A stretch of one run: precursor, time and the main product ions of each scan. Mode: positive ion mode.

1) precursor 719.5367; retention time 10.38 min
647.145 7
655.196 7
665.237 8
666.164 7
683.178 33
684.210 16
685.123 7
699.317 4
700.293 8
701.195 100
702.172 45
703.204 16

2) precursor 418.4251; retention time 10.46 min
128.113 8
172.037 6
187.157 5
229.206 9
265.203 8
272.138 11
273.160 5
291.156 6
354.181 17
355.257 4
372.215 8
382.183 40
383.207 11
384.230 6
400.187 100
401.181 16
402.210 7

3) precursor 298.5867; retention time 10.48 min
179.959 14
219.241 19
261.213 8
271.209 9
279.207 100
280.182 23
281.178 5

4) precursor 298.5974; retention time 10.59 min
109.084 15
163.147 28
170.959 15
183.058 15
189.116 18
222.053 16
241.021 11
261.220 6
270.320 22
278.935 38
279.174 100
279.973 4
280.741 7
281.025 18

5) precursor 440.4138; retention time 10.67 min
194.025 30
287.162 100
288.142 11
354.139 4
394.236 32
396.207 22
412.234 18
422.212 40
423.160 18

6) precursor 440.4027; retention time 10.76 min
175.994 7
194.025 38
269.139 4
287.144 100
288.165 23
394.211 52
395.159 12
396.213 25
397.264 8
412.220 13
413.139 6
422.191 85
423.205 20

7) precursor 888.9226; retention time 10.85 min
471.133 16
472.152 14
622.154 5
649.177 5
650.144 10
668.186 11
808.331 9
809.255 5
824.294 5
825.255 9
826.306 19
827.334 18
842.371 7
843.248 6
844.345 8
845.368 8
852.315 28
853.310 21
868.280 7
869.387 5
870.332 100
871.293 72

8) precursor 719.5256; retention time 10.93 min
440.173 5
601.117 5
652.217 4
665.176 11
666.247 7
683.186 29
684.173 17
685.242 5
687.207 4
688.235 6
699.271 14
700.280 8
701.203 100
702.176 44
703.239 12

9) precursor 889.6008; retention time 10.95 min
467.197 11
468.270 5
469.337 7
471.117 17
472.127 8
649.177 11
650.195 10
668.195 12
669.159 5
808.253 5
826.284 24
827.285 12
828.307 6
842.328 13
844.378 7
852.295 27
853.271 16
854.264 6
868.361 11
870.326 100
871.299 53
872.285 15

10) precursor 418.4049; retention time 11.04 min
128.132 4
172.096 6
229.194 13
272.165 15
354.204 24
355.255 8
372.234 14
382.219 34
383.230 8
398.194 8
399.251 10
400.200 100
401.201 26

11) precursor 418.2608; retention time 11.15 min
128.126 5
172.074 8
187.173 5
229.171 14
272.131 15
273.173 5
354.244 24
355.207 8
372.205 10
382.204 40
383.186 11
398.184 4
400.184 100
401.172 25

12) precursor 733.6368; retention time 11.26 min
615.116 9
629.130 10
647.181 10
648.239 9
661.238 8
665.216 23
666.182 21
667.216 8
679.199 21
680.165 7
683.196 9
684.170 8
685.211 6
697.209 79
698.186 38
699.227 8
701.189 27
702.174 33
703.194 15
715.204 100
716.203 39
717.209 13

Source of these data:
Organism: Fungi
Acquired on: amaZon X
Preparation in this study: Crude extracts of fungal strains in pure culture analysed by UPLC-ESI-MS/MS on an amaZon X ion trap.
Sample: material: crude extract of pure fungal culture; setting: root endosphere isolate; method: UPLC-ESI-MS/MS, amaZon X
Title: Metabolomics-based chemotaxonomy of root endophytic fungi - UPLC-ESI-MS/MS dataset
